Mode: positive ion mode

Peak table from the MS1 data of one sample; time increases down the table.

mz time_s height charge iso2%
416.094 31 1.5e4 - -
404.993 31 1.5e4 - -
410.472 31 1.4e4 - -
438.442 31 1.3e4 - -
423.272 31 1.3e4 - -
438.259 31 1.1e4 - -
421.452 31 1.1e4 - -
410.296 31 1.3e4 - -
412.095 31 1.3e4 - -
410.386 31 1.3e4 - -
410.435 31 1.3e4 - -
424.203 31 1.3e4 - -
411.414 31 1.2e4 - -
406.230 31 1.2e4 - -
433.275 31 1.2e4 - -
422.267 31 7.5e3 - -
462.235 34 1.1e4 - -
497.307 34 1.4e4 - -
454.438 34 1.2e4 - -
476.409 35 1.6e4 - -
455.421 35 1.5e4 - -
462.392 35 1.5e4 - -
487.412 35 1.4e4 - -
492.323 35 1.2e4 - -
470.208 35 1.1e4 - -
461.254 36 1.5e4 - -
461.208 36 1.4e4 - -
493.498 36 1.4e4 - -
492.549 36 1.2e4 - -
451.451 36 1.2e4 - -
494.206 36 1.0e4 - -
485.913 36 8.2e3 - -
471.367 36 1.6e4 - -
479.227 36 1.3e4 - -
496.979 36 1.1e4 - -
459.198 36 1.0e4 - -
468.476 37 1.6e4 - -
492.249 37 1.6e4 - -
483.255 37 1.5e4 - -
460.418 38 1.6e4 - -
